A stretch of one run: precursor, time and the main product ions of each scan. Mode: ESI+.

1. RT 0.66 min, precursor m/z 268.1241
94.0408   0.11 / 99.0542   0.09 / 109.0517   0.11 / 119.0372   0.29 / 120.0368   0.16 / 121.0323   0.10 / 128.8917   0.10 / 136.0610   1.00 / 157.0228   0.09 / 167.1072   0.10

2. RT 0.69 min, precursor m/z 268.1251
94.0426   0.13 / 105.0296   0.11 / 106.0388   0.12 / 119.0350   0.74 / 120.0368   0.12 / 121.0476   0.11 / 133.0471   0.11 / 136.0614   1.00 / 151.0871   0.11 / 152.9529   0.12

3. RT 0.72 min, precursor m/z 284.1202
109.0517   0.11 / 110.0339   0.12 / 121.1045   0.10 / 121.1373   0.10 / 124.0429   0.22 / 135.0289   0.89 / 152.0561   1.00 / 157.9261   0.13 / 159.1154   0.11 / 227.0858   0.11

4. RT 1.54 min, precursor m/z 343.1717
105.0341   0.23 / 163.0747   0.37 / 171.0943   0.09 / 183.0586   0.09 / 183.0993   1.00 / 184.1027   0.13 / 199.0937   0.15 / 221.0371   0.09 / 261.0324   0.09 / 341.2100   0.10

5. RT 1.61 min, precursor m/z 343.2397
105.0342   0.47 / 165.0313   0.14 / 181.0854   0.17 / 183.0995   1.00 / 184.0982   0.12 / 201.0435   0.15 / 205.0103   0.15 / 223.0957   0.22 / 239.0672   0.13 / 341.1734   0.14

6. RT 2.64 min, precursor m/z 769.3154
123.0436   0.44 / 139.0385   1.00 / 140.0421   0.12 / 147.0449   0.23 / 165.0538   0.30 / 179.0721   0.13 / 185.0802   0.30 / 207.0659   0.32 / 291.0868   0.72 / 292.0879   0.20

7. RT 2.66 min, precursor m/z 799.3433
123.0441   0.35 / 139.0383   1.00 / 147.0428   0.41 / 161.0627   0.16 / 165.0548   0.30 / 207.0628   0.17 / 211.0705   0.21 / 291.0877   0.45 / 292.0889   0.25 / 501.1652   0.18

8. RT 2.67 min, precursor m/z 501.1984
139.0384   0.55 / 185.0790   0.60 / 206.0540   0.69 / 219.0965   0.60 / 229.0679   0.55 / 241.1423   0.63 / 283.1505   1.00 / 297.1249   0.54 / 317.0886   0.55 / 435.4525   0.49

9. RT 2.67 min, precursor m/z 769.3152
123.0436   0.39 / 139.0393   1.00 / 147.0438   0.19 / 163.0379   0.15 / 165.0541   0.24 / 185.0810   0.45 / 207.0647   0.29 / 273.0715   0.12 / 291.0859   0.57 / 292.0894   0.17

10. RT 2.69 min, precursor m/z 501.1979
139.0339   0.42 / 169.0433   0.47 / 201.0031   0.46 / 206.0606   0.43 / 251.1210   0.39 / 275.0736   0.48 / 283.1452   0.78 / 317.0822   0.54 / 369.1153   1.00 / 471.1134   0.63

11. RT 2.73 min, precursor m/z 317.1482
127.0380   0.23 / 133.0267   0.27 / 151.0389   0.33 / 163.0402   0.26 / 167.0712   0.29 / 178.0631   0.47 / 179.0325   0.60 / 182.0573   1.00 / 194.0570   0.57 / 197.0816   0.35

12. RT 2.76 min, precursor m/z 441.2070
175.0736   0.73 / 181.0518   0.82 / 241.1421   0.98 / 251.1282   0.73 / 252.1230   0.82 / 255.1355   0.93 / 265.1460   0.69 / 279.1235   1.00 / 283.1621   0.72 / 283.1713   0.64

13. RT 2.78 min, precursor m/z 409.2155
106.0254   0.28 / 107.0486   0.20 / 109.0287   0.46 / 124.0388   1.00 / 136.0646   0.32 / 207.0597   0.31 / 213.0892   0.24 / 221.0816   0.30 / 237.0453   0.24 / 349.1867   0.22

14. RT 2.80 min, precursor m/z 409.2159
106.0276   0.26 / 109.0349   0.20 / 121.1000   0.22 / 124.0391   1.00 / 136.0581   0.51 / 149.0212   0.25 / 214.0976   0.21 / 251.0354   0.24 / 391.1899   0.27 / 407.1979   0.23

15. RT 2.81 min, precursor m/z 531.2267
173.0298   0.43 / 211.0750   0.58 / 213.0485   0.43 / 251.1262   1.00 / 279.0651   0.49 / 280.1457   0.41 / 283.1439   0.46 / 317.0558   0.40 / 359.1598   0.46 / 529.1878   0.63

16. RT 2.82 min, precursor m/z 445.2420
131.0835   0.34 / 145.1015   0.39 / 147.0818   0.52 / 159.0800   0.39 / 175.0747   0.61 / 193.0866   0.75 / 217.1236   0.34 / 247.1334   0.56 / 265.1440   1.00 / 283.1652   0.64

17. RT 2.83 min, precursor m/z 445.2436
111.0445   0.31 / 147.0805   0.24 / 159.1152   0.23 / 175.0744   0.26 / 187.1117   0.24 / 193.0856   0.44 / 247.1319   0.27 / 265.1437   1.00 / 266.1484   0.25 / 283.1635   0.23

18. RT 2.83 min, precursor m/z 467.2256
124.0403   0.42 / 161.0550   0.27 / 181.0471   0.94 / 249.1081   0.40 / 251.1257   0.90 / 267.1215   0.40 / 267.1565   0.27 / 279.1209   0.33 / 281.1375   0.66 / 283.1486   1.00

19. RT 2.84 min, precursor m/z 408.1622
106.0276   0.35 / 119.0495   0.28 / 123.0444   0.26 / 124.0398   1.00 / 125.0416   0.28 / 201.0605   0.20 / 209.0788   0.22 / 250.0786   0.21 / 268.0837   0.23 / 349.1799   0.23

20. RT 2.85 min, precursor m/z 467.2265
106.0289   0.43 / 167.0642   0.27 / 169.0483   0.26 / 251.1264   0.25 / 251.1340   0.33 / 265.1354   0.27 / 281.1365   0.47 / 283.1517   1.00 / 322.1054   0.22 / 450.1767   0.27

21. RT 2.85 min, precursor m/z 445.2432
119.0841   0.27 / 147.0799   0.31 / 159.1151   0.28 / 175.0752   0.36 / 187.1124   0.29 / 193.0847   0.52 / 229.1199   0.26 / 247.1350   0.35 / 265.1442   1.00 / 283.1644   0.37

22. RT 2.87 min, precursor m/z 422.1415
106.0278   0.37 / 124.0398   1.00 / 125.0384   0.16 / 137.0249   0.78 / 137.0619   0.16 / 167.0735   0.17 / 177.0641   0.16 / 235.0960   0.19 / 250.0714   0.20 / 268.0782   0.29

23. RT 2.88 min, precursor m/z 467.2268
107.0506   0.28 / 153.0216   0.30 / 165.0577   0.26 / 234.0850   0.55 / 259.0827   0.32 / 265.1412   0.33 / 266.1366   0.25 / 279.1198   0.75 / 281.1329   0.43 / 283.1522   1.00

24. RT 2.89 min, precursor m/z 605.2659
180.0897   0.61 / 205.0434   0.65 / 211.0747   0.84 / 224.1523   0.68 / 261.1336   0.75 / 281.1373   1.00 / 313.1638   0.62 / 397.1208   0.63 / 411.1519   0.71 / 447.1889   0.71

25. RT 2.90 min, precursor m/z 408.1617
106.0275   0.50 / 109.0269   0.16 / 124.0389   1.00 / 125.0430   0.07 / 137.0215   0.06 / 167.0658   0.08 / 209.0786   0.06 / 249.0229   0.06 / 268.0790   0.13 / 278.1582   0.18

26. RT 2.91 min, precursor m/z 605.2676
123.0399   0.69 / 168.0980   0.49 / 190.0796   0.51 / 245.0349   0.63 / 251.1006   0.67 / 265.1408   0.83 / 267.1587   0.51 / 281.1327   0.92 / 321.1270   1.00 / 323.1449   0.77

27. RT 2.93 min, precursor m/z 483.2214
123.0445   0.24 / 181.0464   0.28 / 181.0503   0.28 / 209.0764   0.29 / 281.1351   0.25 / 282.1360   0.28 / 283.1529   0.55 / 295.1528   0.36 / 297.1663   0.22 / 481.2597   1.00

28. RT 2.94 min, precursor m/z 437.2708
98.9750   0.75 / 161.0565   0.96 / 167.0722   0.72 / 195.0329   0.73 / 209.0782   0.86 / 223.0950   0.92 / 239.0831   0.72 / 251.1238   1.00 / 281.1367   0.69 / 431.1433   0.75

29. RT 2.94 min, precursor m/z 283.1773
45.9008   0.29 / 107.0898   0.27 / 119.0869   0.27 / 131.0908   0.40 / 135.0778   0.28 / 142.0779   0.34 / 147.0819   0.30 / 166.0721   0.28 / 265.1401   1.00 / 281.1392   0.33

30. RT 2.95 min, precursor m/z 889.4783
167.1071   0.06 / 175.0724   0.07 / 187.1125   0.09 / 193.0885   0.23 / 211.1110   0.06 / 247.1303   0.17 / 248.1367   0.07 / 265.1432   1.00 / 266.1454   0.14 / 447.1876   0.08

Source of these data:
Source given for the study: LapTop
MS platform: maXis
Study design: 47 runs from 96-well plate positions, measured on a maXis instrument.
Project: LapTop v2
Accession: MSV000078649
